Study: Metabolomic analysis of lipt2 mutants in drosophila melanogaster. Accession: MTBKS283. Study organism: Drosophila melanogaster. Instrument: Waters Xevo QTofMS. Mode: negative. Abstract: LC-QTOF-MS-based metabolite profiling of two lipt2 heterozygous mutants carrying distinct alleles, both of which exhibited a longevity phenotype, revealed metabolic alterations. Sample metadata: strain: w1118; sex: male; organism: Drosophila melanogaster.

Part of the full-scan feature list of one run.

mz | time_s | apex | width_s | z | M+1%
142.979 | 250 | 1.7e1 | 7 | - | -
356.139 | 250 | 3.1e1 | 4 | - | -
147.026 | 257 | 1.8e1 | 6 | - | -
142.973 | 259 | 2.0e1 | 12 | - | -
127.001 | 262 | 6.3e1 | 29 | 1 | 6
202.986 | 262 | 3.4e1 | 16 | - | -
226.979 | 271 | 3.1e1 | 3 | - | -
112.985 | 271 | 3.2e2 | 5 | - | -
68.995 | 271 | 5.9e1 | 4 | - | -
156.990 | 279 | 5.8e1 | 36 | - | -
130.050 | 282 | 5.7e1 | 4 | - | -
88.041 | 282 | 2.1e1 | 5 | - | -
174.040 | 283 | 2.1e3 | 4 | 1 | 8
114.019 | 283 | 7.5e1 | 5 | - | -
156.030 | 283 | 3.8e1 | 4 | - | -
115.003 | 283 | 2.4e1 | 5 | - | -
272.012 | 283 | 1.8e1 | 4 | - | -
119.033 | 285 | 2.8e1 | 13 | - | -
202.986 | 290 | 3.7e1 | 29 | - | -
127.000 | 292 | 6.0e1 | 14 | - | -
142.974 | 292 | 2.8e1 | 15 | - | -
146.021 | 294 | 2.0e1 | 4 | - | -
145.013 | 294 | 2.5e2 | 4 | - | -
117.018 | 294 | 6.1e1 | 5 | - | -
170.831 | 294 | 2.4e1 | 5 | - | -
115.003 | 295 | 2.6e2 | 4 | 1 | 5
101.024 | 295 | 1.1e2 | 4 | - | -
71.014 | 295 | 3.1e1 | 4 | - | -
118.918 | 295 | 2.6e1 | 6 | - | -
188.053 | 296 | 1.3e2 | 6 | - | -
190.052 | 296 | 4.9e1 | 5 | - | -
156.990 | 299 | 5.8e1 | 34 | - | -
112.984 | 299 | 2.8e1 | 34 | - | -
218.102 | 300 | 2.4e2 | 4 | - | -
96.960 | 308 | 1.9e2 | 5 | - | -
118.919 | 308 | 2.2e1 | 7 | - | -
202.986 | 309 | 3.2e1 | 17 | - | -
217.002 | 310 | 1.1e2 | 55 | - | -
184.982 | 311 | 4.4e1 | 8 | - | -
87.043 | 311 | 1.6e1 | 6 | - | -
127.002 | 313 | 5.8e1 | 13 | - | -
142.971 | 313 | 2.0e1 | 10 | - | -
142.017 | 313 | 1.7e1 | 12 | - | -
119.035 | 319 | 3.1e1 | 57 | - | -
191.017 | 320 | 1.7e1 | 6 | - | -
611.143 | 320 | 3.4e2 | 6 | 1 | 29
338.986 | 323 | 8.4e1 | 8 | - | -
135.030 | 323 | 7.5e1 | 5 | - | -
688.055 | 327 | 1.9e2 | 4 | - | -
343.518 | 328 | 4.3e1 | 4 | - | -
710.041 | 328 | 1.7e1 | 3 | - | -
202.988 | 331 | 4.8e1 | 15 | - | -
350.046 | 331 | 3.3e1 | 11 | - | -
350.052 | 332 | 3.5e1 | 8 | - | -
112.987 | 332 | 2.1e1 | 8 | - | -
191.018 | 342 | 1.9e3 | 4 | 1 | 7
111.008 | 342 | 2.8e2 | 4 | 1 | 7
173.008 | 342 | 7.8e1 | 6 | - | -
213.002 | 342 | 2.9e1 | 4 | - | -
87.010 | 342 | 1.9e1 | 7 | - | -
191.268 | 343 | 4.8e1 | 4 | - | -
565.046 | 343 | 2.5e2 | 6 | 1 | 23
129.020 | 343 | 1.9e1 | 6 | - | -
169.048 | 344 | 1.7e1 | 11 | - | -
166.975 | 345 | 4.2e1 | 6 | - | -
78.958 | 345 | 3.2e1 | 3 | - | -
303.954 | 346 | 2.2e1 | 13 | - | -
232.990 | 348 | 1.6e1 | 5 | - | -
606.070 | 351 | 2.4e2 | 4 | 1 | 34
112.986 | 356 | 2.7e1 | 23 | - | -
142.974 | 362 | 2.3e1 | 47 | - | -
202.986 | 362 | 3.7e1 | 27 | - | -
129.016 | 372 | 1.6e1 | 5 | - | -
119.034 | 376 | 4.1e1 | 25 | - | -
112.986 | 378 | 3.6e1 | 22 | - | -
742.058 | 378 | 2.9e1 | 3 | - | -
142.020 | 381 | 1.6e1 | 8 | - | -
156.990 | 383 | 6.9e1 | 81 | - | -
127.000 | 386 | 7.1e1 | 53 | - | -
202.986 | 398 | 3.9e1 | 35 | - | -
188.975 | 398 | 1.7e1 | 6 | - | -
142.017 | 398 | 1.6e1 | 11 | - | -
217.000 | 400 | 9.0e1 | 6 | - | -
119.034 | 401 | 3.6e1 | 69 | - | -
156.990 | 404 | 6.6e1 | 18 | - | -
154.085 | 407 | 1.6e1 | 10 | - | -
202.988 | 409 | 3.8e1 | 13 | - | -
426.022 | 411 | 4.1e1 | 4 | - | -
129.089 | 415 | 1.7e1 | 6 | - | -
142.974 | 416 | 3.0e1 | 45 | - | -
154.088 | 418 | 1.8e1 | 9 | - | -
202.984 | 421 | 3.8e1 | 15 | - | -
156.988 | 424 | 5.9e1 | 8 | - | -
129.092 | 425 | 1.8e1 | 15 | - | -
154.087 | 431 | 2.0e1 | 13 | - | -
202.989 | 432 | 3.6e1 | 11 | - | -
202.985 | 439 | 3.9e1 | 8 | - | -
142.020 | 446 | 1.8e1 | 24 | - | -
119.031 | 449 | 3.4e1 | 8 | - | -
156.987 | 451 | 6.0e1 | 7 | - | -
142.972 | 460 | 2.2e1 | 26 | - | -
156.990 | 462 | 7.0e1 | 42 | - | -
217.002 | 464 | 1.2e2 | 136 | 1 | 10
244.156 | 469 | 2.6e1 | 7 | - | -
155.069 | 475 | 4.8e1 | 31 | - | -
244.154 | 477 | 3.1e1 | 5 | - | -
111.083 | 477 | 1.7e1 | 13 | - | -
111.080 | 478 | 2.0e1 | 24 | - | -
142.976 | 480 | 2.4e1 | 18 | - | -
228.123 | 482 | 1.8e1 | 4 | - | -
188.970 | 483 | 1.6e1 | 11 | - | -
202.983 | 490 | 3.4e1 | 7 | - | -
156.989 | 490 | 7.7e1 | 64 | - | -
119.034 | 493 | 3.6e1 | 45 | - | -
157.086 | 495 | 8.5e1 | 15 | - | -
112.985 | 499 | 3.4e1 | 16 | - | -
142.973 | 500 | 2.3e1 | 24 | - | -
119.033 | 502 | 3.5e1 | 28 | - | -
142.020 | 503 | 1.9e1 | 9 | - | -
170.079 | 503 | 1.8e1 | 6 | - | -
238.890 | 505 | 1.2e2 | 4 | - | -
155.069 | 506 | 1.7e1 | 10 | - | -
482.959 | 507 | 7.0e1 | 8 | - | -
521.982 | 511 | 1.3e2 | 4 | 1 | 15
506.968 | 514 | 2.3e1 | 4 | - | -
112.986 | 516 | 3.3e1 | 7 | - | -
112.983 | 517 | 2.8e1 | 15 | - | -
142.976 | 517 | 2.1e1 | 18 | - | -
202.985 | 518 | 4.7e1 | 15 | - | -
127.000 | 520 | 8.5e1 | 134 | - | -
157.084 | 521 | 1.7e1 | 10 | - | -
141.016 | 525 | 2.8e2 | 190 | - | -
142.972 | 525 | 2.8e1 | 8 | - | -
119.036 | 526 | 3.3e1 | 13 | - | -
202.988 | 526 | 3.2e1 | 3 | - | -
202.985 | 530 | 4.5e1 | 2 | - | -
527.968 | 533 | 1.7e2 | 12 | - | -
313.211 | 533 | 4.3e1 | 6 | - | -
524.951 | 533 | 3.5e1 | 8 | - | -
603.948 | 534 | 4.2e1 | 9 | - | -
505.985 | 535 | 4.1e3 | 8 | 1 | 15
506.380 | 535 | 1.7e2 | 5 | - | -
191.017 | 535 | 5.2e1 | 5 | - | -
426.021 | 535 | 1.3e2 | 8 | - | -
543.943 | 535 | 7.6e1 | 16 | - | -
119.033 | 535 | 3.2e1 | 5 | - | -
532.435 | 535 | 2.7e1 | 8 | - | -
528.966 | 536 | 2.8e1 | 6 | - | -
603.954 | 539 | 4.6e1 | 9 | - | -
202.988 | 540 | 2.1e1 | 4 | - | -
558.889 | 542 | 2.9e1 | 6 | - | -
532.444 | 543 | 2.0e1 | 6 | - | -
618.918 | 544 | 3.0e1 | 12 | - | -
203.127 | 545 | 6.5e1 | 4 | - | -
744.089 | 545 | 4.3e1 | 5 | - | -
156.991 | 549 | 7.7e1 | 74 | - | -
618.925 | 551 | 1.6e1 | 4 | - | -
142.975 | 554 | 2.1e1 | 12 | - | -
202.985 | 558 | 4.6e1 | 6 | - | -
505.978 | 558 | 4.5e1 | 7 | - | -
142.020 | 559 | 2.1e1 | 13 | - | -
217.003 | 561 | 1.1e2 | 22 | - | -
170.083 | 564 | 2.2e1 | 6 | - | -
217.002 | 567 | 1.1e2 | 11 | - | -
142.972 | 574 | 1.9e1 | 6 | - | -
709.757 | 574 | 4.7e1 | 3 | 2 | 67
283.095 | 574 | 2.8e1 | 4 | - | -
135.044 | 577 | 4.1e1 | 8 | - | -
202.989 | 579 | 3.9e1 | 11 | - | -
142.021 | 580 | 1.6e1 | 6 | - | -
142.976 | 581 | 2.7e1 | 18 | - | -
112.986 | 583 | 4.1e1 | 94 | - | -
202.993 | 591 | 4.4e1 | 8 | - | -
217.005 | 597 | 1.1e2 | 12 | 1 | 7
142.973 | 600 | 2.3e1 | 11 | - | -
202.988 | 602 | 3.5e1 | 7 | - | -
142.018 | 611 | 1.7e1 | 11 | - | -
202.990 | 612 | 3.8e1 | 10 | - | -
127.001 | 619 | 9.9e1 | 99 | - | -
142.976 | 626 | 2.5e1 | 6 | - | -
202.989 | 627 | 4.3e1 | 8 | - | -
186.114 | 634 | 2.2e1 | 6 | - | -
142.973 | 635 | 2.3e1 | 13 | - | -
171.101 | 636 | 2.3e1 | 3 | - | -
202.986 | 643 | 4.4e1 | 17 | - | -
766.103 | 643 | 3.6e1 | 5 | - | -
535.075 | 644 | 6.8e1 | 5 | 2 | 36
142.021 | 645 | 2.2e1 | 10 | - | -
112.986 | 649 | 3.6e1 | 15 | - | -
156.991 | 652 | 8.4e1 | 55 | - | -
202.989 | 656 | 2.9e1 | 8 | - | -
142.977 | 656 | 2.2e1 | 7 | - | -
212.979 | 661 | 6.1e1 | 8 | - | -
168.989 | 662 | 8.6e1 | 8 | - | -
202.988 | 667 | 3.0e1 | 25 | - | -
156.989 | 668 | 7.3e1 | 13 | - | -
112.985 | 668 | 4.5e1 | 25 | - | -
142.979 | 672 | 2.5e1 | 5 | - | -
142.020 | 672 | 2.2e1 | 10 | - | -
383.291 | 672 | 2.0e1 | 9 | - | -
